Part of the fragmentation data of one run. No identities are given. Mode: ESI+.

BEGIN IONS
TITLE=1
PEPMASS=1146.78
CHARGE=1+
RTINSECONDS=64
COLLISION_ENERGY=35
665.35 4
892.23 1
1043.65 3
1044.61 2
1068.47 2
1069.88 2
1083.66 2
1087.84 4
1089.82 1
1101.44 100
1102.51 12
END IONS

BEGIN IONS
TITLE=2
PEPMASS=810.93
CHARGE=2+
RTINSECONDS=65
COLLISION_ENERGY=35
308.30 4
421.39 3
439.18 3
456.34 3
538.44 2
609.29 3
657.62 3
666.08 25
666.99 4
667.60 2
671.39 3
680.09 80
681.06 23
722.63 24
723.47 5
727.76 8
728.64 4
736.43 100
737.15 80
778.95 2
788.14 31
789.06 7
793.16 9
794.17 5
994.53 9
995.52 6
1065.48 14
1066.61 8
1136.66 2
1164.60 30
1165.56 19
1166.62 7
1181.52 2
1221.67 13
1222.65 12
1223.68 4
END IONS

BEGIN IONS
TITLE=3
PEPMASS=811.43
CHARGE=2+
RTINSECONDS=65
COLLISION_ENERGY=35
308.21 3
421.31 2
657.48 2
666.14 20
666.95 4
671.62 2
680.07 70
680.90 10
681.55 3
722.38 9
723.20 7
727.38 3
728.15 5
736.58 100
737.52 22
738.50 2
780.22 2
788.20 21
788.93 6
789.61 3
793.18 9
794.09 5
794.78 3
795.52 3
994.34 3
995.69 2
1065.61 12
1066.48 4
1136.64 2
1164.56 23
1165.50 12
1166.59 4
1167.61 2
1221.71 7
1222.65 5
1223.78 3
END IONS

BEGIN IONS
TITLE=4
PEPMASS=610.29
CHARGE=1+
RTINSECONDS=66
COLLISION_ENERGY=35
174.25 2
192.16 2
195.18 14
196.16 2
224.08 3
236.24 9
322.24 1
336.12 2
337.28 2
348.24 2
353.33 2
365.24 13
366.35 4
368.19 9
369.32 2
380.30 2
381.17 1
395.56 3
397.26 100
398.38 25
399.33 4
404.31 2
413.32 3
434.33 4
436.21 16
437.31 3
448.25 100
449.26 28
450.33 3
560.29 2
577.29 27
578.32 8
591.12 3
592.40 3
593.36 1
594.37 1
END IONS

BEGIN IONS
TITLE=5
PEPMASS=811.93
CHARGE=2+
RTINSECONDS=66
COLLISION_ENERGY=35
308.29 3
421.38 2
439.30 3
456.32 3
533.38 2
538.44 2
609.50 2
665.83 12
666.61 14
667.63 2
672.04 2
680.12 94
681.11 17
722.64 22
723.62 6
727.90 10
736.48 100
737.14 81
738.08 11
787.88 16
788.61 21
793.21 15
794.05 6
796.38 2
994.50 6
995.58 4
1065.59 11
1066.54 6
1067.46 2
1136.60 2
1164.54 28
1165.58 18
1166.61 7
1221.55 11
1222.66 9
1223.75 2
END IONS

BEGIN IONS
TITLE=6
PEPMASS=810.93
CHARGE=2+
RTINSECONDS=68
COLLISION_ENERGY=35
290.38 2
308.26 4
439.37 3
456.40 2
538.50 2
555.39 2
665.82 14
666.45 10
667.10 4
671.70 2
680.12 78
681.03 16
722.62 20
723.68 7
727.64 5
728.46 3
736.49 100
737.12 71
738.05 6
788.10 24
789.08 9
793.22 12
794.09 7
994.46 7
995.63 3
1065.61 13
1066.61 6
1067.56 3
1136.69 3
1164.61 28
1165.52 16
1166.55 7
1221.64 15
1222.65 9
1223.65 3
1358.62 2
END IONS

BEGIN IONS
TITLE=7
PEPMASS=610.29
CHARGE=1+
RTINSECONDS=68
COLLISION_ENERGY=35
174.09 3
192.15 1
195.11 13
196.16 2
204.01 1
224.18 2
236.22 9
237.20 1
336.30 1
348.22 2
354.24 1
365.24 13
366.36 4
367.49 1
368.22 9
369.24 3
380.26 2
381.32 2
395.39 2
397.26 100
398.33 22
399.33 3
434.20 2
436.22 13
437.28 2
448.28 95
449.29 22
450.33 4
560.19 2
576.72 1
577.35 20
578.32 8
579.39 3
591.24 2
592.38 3
593.39 2
END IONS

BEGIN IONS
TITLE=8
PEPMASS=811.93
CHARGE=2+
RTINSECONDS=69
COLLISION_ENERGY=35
308.24 2
421.36 2
439.42 2
538.26 2
539.34 2
555.34 1
665.96 9
666.88 2
671.19 3
679.88 36
680.55 30
681.54 4
682.51 2
713.78 2
722.69 13
723.51 3
727.35 3
728.08 2
736.64 100
737.63 23
780.23 1
788.13 20
788.95 4
793.52 11
794.60 1
994.46 5
995.42 2
1065.67 7
1066.65 5
1067.65 2
1164.54 17
1165.56 11
1166.62 4
1221.66 7
1222.77 5
1223.71 3
END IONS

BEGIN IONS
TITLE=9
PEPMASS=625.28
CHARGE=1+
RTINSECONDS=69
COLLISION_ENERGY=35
189.95 2
195.17 3
290.45 1
294.94 1
306.14 1
320.20 1
322.10 2
353.78 4
354.42 3
363.60 1
381.24 8
382.23 1
395.33 19
396.29 5
411.36 6
412.67 4
413.39 52
414.33 8
415.35 1
448.35 3
561.45 1
576.43 2
593.41 19
594.44 3
607.33 100
608.40 33
609.55 5
END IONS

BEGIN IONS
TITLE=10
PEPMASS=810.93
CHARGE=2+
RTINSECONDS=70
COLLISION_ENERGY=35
308.22 3
364.39 1
456.25 2
538.36 2
657.66 2
665.93 16
666.62 11
667.61 1
671.06 2
679.79 38
680.57 39
681.55 4
722.66 16
723.48 3
727.28 6
728.18 5
736.65 100
737.54 27
781.58 2
788.16 19
789.15 5
793.16 6
794.14 6
795.13 2
994.56 5
995.55 3
1065.53 9
1066.54 4
1067.45 2
1164.64 22
1165.53 12
1166.53 4
1167.52 2
1221.61 9
1222.62 8
1223.59 2
END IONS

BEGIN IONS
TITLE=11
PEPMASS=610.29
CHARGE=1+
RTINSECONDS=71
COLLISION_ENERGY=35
174.20 2
192.16 2
195.07 14
196.09 3
224.24 3
236.26 9
336.20 2
348.27 2
364.67 2
365.31 10
366.29 5
367.63 2
368.31 9
369.29 2
380.29 1
381.31 2
395.33 4
396.48 7
397.32 96
398.26 23
399.32 4
404.39 2
413.26 2
434.32 3
435.68 3
436.29 10
437.26 3
448.28 100
449.25 24
450.25 4
577.29 23
578.35 9
579.45 1
591.32 3
592.32 5
593.26 3
END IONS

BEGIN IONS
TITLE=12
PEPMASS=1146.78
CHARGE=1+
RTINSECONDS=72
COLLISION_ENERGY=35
665.35 3
892.19 7
1043.63 3
1083.12 1
1083.98 1
1086.52 1
1101.42 100
1102.54 13
END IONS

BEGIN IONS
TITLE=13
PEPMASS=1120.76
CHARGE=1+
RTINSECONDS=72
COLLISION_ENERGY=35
339.26 2
485.42 5
487.59 2
515.62 4
570.48 17
610.22 2
647.48 2
648.42 4
664.86 4
665.61 36
666.46 35
667.33 6
746.37 1
766.71 2
835.34 3
860.55 2
879.52 4
893.45 15
894.43 2
964.76 1
971.77 2
972.46 2
973.33 6
988.30 1
1010.87 1
1044.46 45
1045.35 2
1083.73 2
1084.58 25
1085.64 4
1088.97 3
1093.87 6
1094.56 3
1101.18 12
1102.39 100
1103.34 5
END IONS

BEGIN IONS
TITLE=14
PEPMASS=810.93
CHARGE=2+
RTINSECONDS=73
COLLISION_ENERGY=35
364.26 2
421.25 2
530.47 2
538.41 3
579.57 2
626.50 2
657.68 3
664.83 2
666.04 11
666.94 3
671.44 6
679.85 40
680.56 32
681.49 3
713.54 2
722.56 18
723.58 6
727.60 3
736.62 100
737.64 14
773.61 6
788.21 14
789.55 3
793.50 6
794.68 2
919.48 3
993.14 2
994.60 4
1065.44 12
1066.54 4
1164.71 21
1165.54 14
1166.79 4
1221.60 9
1222.72 4
1224.52 2
END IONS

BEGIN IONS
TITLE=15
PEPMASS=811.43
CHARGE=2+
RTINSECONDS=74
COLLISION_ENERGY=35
251.53 4
308.23 5
439.17 4
456.27 10
538.29 5
666.08 28
667.09 7
671.46 4
680.10 68
681.16 26
690.86 3
713.41 4
722.70 42
723.54 7
727.61 6
736.41 100
737.15 67
738.09 19
752.73 5
779.44 3
787.86 17
788.79 19
793.25 17
794.31 7
994.58 10
995.63 11
1037.76 3
1065.47 12
1066.57 7
1164.59 23
1165.65 18
1166.76 7
1221.64 15
1222.68 10
1223.69 10
1224.84 2
END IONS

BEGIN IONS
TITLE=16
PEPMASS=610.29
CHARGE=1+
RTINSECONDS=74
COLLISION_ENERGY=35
174.13 2
195.05 13
224.26 3
236.17 6
243.12 2
275.22 2
290.33 3
305.01 2
322.72 4
335.70 1
336.74 3
338.31 2
355.15 2
363.20 2
364.32 2
365.24 14
366.28 9
368.25 20
369.30 3
395.40 5
396.24 17
397.31 100
398.34 26
406.49 2
414.30 2
436.17 12
437.45 2
448.30 97
449.32 11
450.30 5
560.61 3
561.43 2
577.27 24
578.43 12
579.78 3
593.70 2
END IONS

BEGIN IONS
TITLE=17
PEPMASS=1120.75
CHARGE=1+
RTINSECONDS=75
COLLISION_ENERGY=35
487.21 31
665.15 35
665.92 50
765.52 10
801.79 14
861.48 17
878.69 5
879.66 100
903.67 26
965.34 21
1003.69 12
1028.46 27
1044.72 29
1045.46 25
1059.27 15
1075.80 32
1094.18 7
1102.48 88
END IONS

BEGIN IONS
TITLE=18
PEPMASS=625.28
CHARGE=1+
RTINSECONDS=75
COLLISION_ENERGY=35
283.43 4
294.49 23
324.38 4
365.42 6
395.55 7
399.58 4
413.37 18
414.65 10
448.43 5
546.45 14
607.24 100
608.31 48
END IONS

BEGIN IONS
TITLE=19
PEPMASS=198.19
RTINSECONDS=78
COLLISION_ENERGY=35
67.12 4
69.12 10
70.03 2
71.09 3
72.09 2
74.26 2
79.05 7
81.11 9
83.11 15
84.17 2
85.04 3
86.05 3
93.07 8
95.17 10
97.16 26
100.13 5
107.09 15
108.90 3
110.31 3
111.14 8
114.08 6
121.13 9
123.19 3
125.25 5
128.08 5
135.16 7
142.04 2
151.12 1
156.09 4
157.95 100
161.20 1
163.27 2
179.15 6
180.12 15
181.09 8
198.46 2
END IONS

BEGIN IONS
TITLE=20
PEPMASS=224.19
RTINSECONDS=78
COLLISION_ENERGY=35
177.08 2
181.91 2
182.95 4
207.11 100
208.18 3
END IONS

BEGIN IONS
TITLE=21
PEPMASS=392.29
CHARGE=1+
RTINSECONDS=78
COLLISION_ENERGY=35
149.01 100
150.10 11
167.05 23
168.06 2
259.80 2
260.67 10
261.63 2
279.01 33
279.97 4
END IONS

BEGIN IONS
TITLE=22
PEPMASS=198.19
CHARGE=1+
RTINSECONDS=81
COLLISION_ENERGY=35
67.05 2
69.14 9
71.21 2
72.11 6
73.98 3
79.05 8
81.11 11
82.02 2
83.15 22
84.13 2
85.03 2
86.20 3
93.08 6
95.13 12
97.14 24
98.12 2
100.12 8
107.03 15
109.12 4
110.17 2
111.12 10
114.18 5
121.19 12
123.18 2
124.09 2
125.10 5
128.20 6
135.16 8
139.16 2
152.12 2
156.70 8
158.04 100
163.16 2
179.15 9
180.10 12
181.12 5
END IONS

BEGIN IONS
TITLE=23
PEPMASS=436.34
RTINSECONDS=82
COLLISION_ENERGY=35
149.11 5
261.03 1
279.21 4
390.96 100
391.99 9
END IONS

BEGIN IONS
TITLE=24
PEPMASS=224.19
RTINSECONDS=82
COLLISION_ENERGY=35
177.03 3
182.21 2
183.00 2
193.15 1
207.08 100
208.26 4
END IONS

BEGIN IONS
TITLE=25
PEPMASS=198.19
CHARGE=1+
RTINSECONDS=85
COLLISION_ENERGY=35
67.05 3
69.12 12
71.12 3
72.13 5
79.01 5
81.04 11
82.32 3
83.11 30
86.14 6
93.08 14
95.15 13
95.97 2
97.17 23
98.21 3
100.10 10
107.05 19
109.11 3
111.15 9
114.23 7
121.18 14
124.23 3
125.17 4
127.16 1
128.22 7
135.20 6
142.10 2
152.98 3
156.37 4
157.30 14
157.98 100
161.08 2
171.01 2
179.10 12
180.15 11
181.13 8
182.06 1
END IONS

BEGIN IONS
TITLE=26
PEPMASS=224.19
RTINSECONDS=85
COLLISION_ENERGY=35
177.18 4
182.17 2
183.08 3
193.20 1
205.21 1
207.13 100
208.16 4
END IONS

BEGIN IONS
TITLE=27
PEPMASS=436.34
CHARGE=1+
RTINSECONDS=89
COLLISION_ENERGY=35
149.11 3
260.93 2
279.07 2
391.03 100
392.10 9
394.55 1
411.89 1
417.19 1
END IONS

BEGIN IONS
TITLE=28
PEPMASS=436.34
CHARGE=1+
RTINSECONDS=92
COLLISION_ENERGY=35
149.03 3
152.07 3
222.20 2
260.03 4
261.03 3
279.14 4
330.97 2
339.64 3
391.02 100
392.09 17
394.46 3
396.84 1
404.44 3
406.05 5
412.99 12
417.26 3
420.02 2
END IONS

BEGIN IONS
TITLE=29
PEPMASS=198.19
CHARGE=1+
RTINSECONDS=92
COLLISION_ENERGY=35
67.04 5
69.11 11
71.18 3
72.17 5
79.14 7
81.01 14
82.18 3
83.07 21
84.19 2
86.10 5
93.06 11
95.20 11
96.12 4
97.18 18
100.21 8
105.06 2
107.17 11
109.23 3
111.15 9
114.13 7
121.23 12
124.16 2
125.16 5
128.15 7
135.07 6
138.15 2
139.16 5
142.39 3
156.14 8
156.98 6
158.06 100
163.24 3
171.10 2
179.14 7
180.06 10
181.19 5
END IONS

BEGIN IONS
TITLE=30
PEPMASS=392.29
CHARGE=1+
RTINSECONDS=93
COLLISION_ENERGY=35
149.05 100
150.14 8
167.07 23
168.07 2
260.55 11
261.77 2
279.00 27
279.99 3
END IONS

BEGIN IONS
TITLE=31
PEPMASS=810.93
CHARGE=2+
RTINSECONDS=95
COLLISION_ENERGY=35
308.27 2
364.35 2
456.22 1
538.37 1
555.50 2
583.55 1
662.78 1
666.09 16
667.17 2
671.29 2
679.35 2
680.11 52
680.93 8
682.07 3
722.61 18
723.89 4
727.58 4
736.64 100
737.53 21
780.49 2
787.92 9
788.72 13
789.65 1
792.96 4
793.63 12
794.75 4
994.63 3
1065.54 5
1066.53 4
1164.54 17
1165.59 14
1166.55 4
1182.23 2
1221.72 12
1222.73 5
1223.66 2
END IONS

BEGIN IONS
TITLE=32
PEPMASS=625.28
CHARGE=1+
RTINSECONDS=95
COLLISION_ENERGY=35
190.26 2
195.16 8
224.15 3
238.06 1
242.12 1
292.11 1
294.16 2
324.31 2
337.21 1
349.24 2
354.21 2
355.18 2
363.30 4
380.32 2
381.39 9
382.46 2
386.39 1
395.35 12
396.21 5
411.35 14
412.58 6
413.34 52
414.43 15
429.43 1
448.19 1
450.24 4
521.85 2
534.39 2
565.44 3
583.49 1
593.29 10
594.50 3
605.27 3
607.32 100
608.42 40
609.41 4
END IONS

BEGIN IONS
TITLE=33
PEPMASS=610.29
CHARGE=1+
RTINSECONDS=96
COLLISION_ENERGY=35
174.27 3
192.18 3
195.11 15
196.21 2
236.17 10
237.24 1
334.09 1
337.26 3
348.30 2
354.45 2
365.20 17
366.28 6
367.65 2
368.40 11
369.27 2
380.30 2
394.29 2
395.34 8
396.24 10
397.27 89
398.31 23
399.39 4
404.29 2
413.33 2
434.23 4
436.32 10
437.19 2
448.27 100
449.34 31
450.33 4
577.35 25
578.25 10
579.12 2
579.86 2
591.41 4
592.31 4
END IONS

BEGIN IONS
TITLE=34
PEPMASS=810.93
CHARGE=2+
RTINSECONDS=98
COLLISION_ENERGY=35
251.31 1
308.29 3
421.36 2
439.33 2
522.99 2
538.31 3
539.57 2
666.12 18
666.99 2
672.30 2
679.76 30
680.55 38
681.48 4
688.73 2
722.21 2
723.01 8
727.72 8
728.43 1
736.64 100
737.55 14
780.16 3
788.13 19
789.31 3
793.38 7
994.47 3
995.60 2
1065.71 7
1066.55 4
1067.54 2
1164.54 18
1165.62 10
1166.66 4
1181.72 2
1221.62 10
1222.68 12
1358.70 2
END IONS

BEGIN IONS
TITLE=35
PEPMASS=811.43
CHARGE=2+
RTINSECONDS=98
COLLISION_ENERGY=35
308.30 2
421.39 2
456.27 2
478.39 2
538.34 3
626.41 2
666.09 15
667.19 4
671.08 3
680.08 53
680.87 8
681.51 6
713.99 2
714.78 1
722.66 16
723.67 4
727.61 8
736.64 100
737.62 19
738.56 2
780.31 2
787.85 9
788.65 12
793.11 5
794.07 4
994.54 7
1065.55 8
1066.56 5
1067.51 2
1136.67 2
1164.64 15
1165.46 9
1166.55 4
1221.56 8
1222.66 4
1223.65 2
END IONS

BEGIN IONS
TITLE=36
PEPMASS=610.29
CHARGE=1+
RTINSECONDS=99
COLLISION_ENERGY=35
174.19 3
192.21 2
195.07 12
196.10 3
212.25 2
224.28 3
236.21 8
237.25 2
336.32 2
348.18 3
349.26 2
365.29 11
366.40 4
367.75 2
368.38 10
369.31 3
380.29 2
395.30 3
396.57 13
397.27 91
398.24 24
399.27 4
404.33 2
413.39 4
434.27 2
436.19 12
437.31 2
448.27 100
449.34 21
450.32 4
560.41 2
577.31 15
578.32 8
591.46 2
592.38 4
593.80 2
END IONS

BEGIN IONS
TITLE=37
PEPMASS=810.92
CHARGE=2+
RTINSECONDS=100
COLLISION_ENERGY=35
308.20 6
421.32 3
439.39 3
555.36 3
611.89 3
657.99 3
665.88 13
666.56 15
671.50 3
680.08 90
681.00 24
682.05 3
714.37 3
722.64 25
723.45 10
727.70 7
728.55 3
736.34 91
737.11 100
738.12 9
788.10 29
789.04 9
793.41 14
794.42 5
994.55 9
995.66 3
1065.53 17
1066.51 14
1067.50 3
1137.00 3
1164.61 25
1165.68 17
1166.57 8
1221.59 17
1222.61 7
1358.71 3
END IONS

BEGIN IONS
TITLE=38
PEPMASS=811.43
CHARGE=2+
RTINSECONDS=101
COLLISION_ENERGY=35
308.36 2
364.13 2
421.32 2
439.21 2
456.41 2
538.22 3
626.49 2
666.08 15
667.13 5
671.00 2
672.06 2
680.06 56
681.07 8
682.07 3
722.62 17
723.64 2
727.85 6
728.46 3
736.63 100
737.54 22
780.66 2
787.74 9
788.58 13
793.00 4
793.67 9
994.53 6
995.65 3
1065.52 6
1066.55 6
1067.57 3
1164.58 24
1165.52 14
1166.49 5
1167.66 2
1221.53 7
1222.68 6
END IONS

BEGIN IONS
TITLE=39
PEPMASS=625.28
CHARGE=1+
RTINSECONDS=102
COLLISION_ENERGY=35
195.15 3
217.37 3
236.44 1
253.86 1
292.29 2
294.25 3
305.48 2
310.36 1
321.21 2
322.23 2
325.47 1
336.41 2
349.32 2
350.14 1
363.33 4
381.20 16
382.45 2
395.25 19
396.32 3
411.39 7
413.25 57
414.39 15
428.41 1
436.29 1
437.22 2
448.48 1
450.27 4
549.59 1
578.02 2
591.30 3
592.37 2
593.27 20
594.52 6
607.31 100
608.37 41
609.39 5
END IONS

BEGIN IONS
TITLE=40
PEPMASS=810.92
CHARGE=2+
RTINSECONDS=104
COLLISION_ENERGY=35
308.21 3
421.29 1
439.28 1
456.31 2
538.34 1
657.06 2
666.06 19
667.19 2
671.54 3
680.08 57
680.96 10
681.74 3
722.59 18
723.57 6
727.69 7
728.76 2
736.61 100
737.60 18
738.55 1
780.56 1
788.16 17
789.10 2
793.20 9
793.97 3
795.22 1
994.41 4
995.47 2
1065.49 7
1066.56 4
1164.63 18
1165.68 9
1166.64 6
1221.63 9
1222.65 6
1223.67 3
1358.58 2
END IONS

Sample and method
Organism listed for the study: Solanum melongena
Mass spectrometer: LTQ-FT (Thermo Fisher Scientific)
Run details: tissue: peel of fruit; cultivar: Senryounigou; organism: Solanum melongena
Project: Comparison of metabolites among eggplant fruit tissues
Accession: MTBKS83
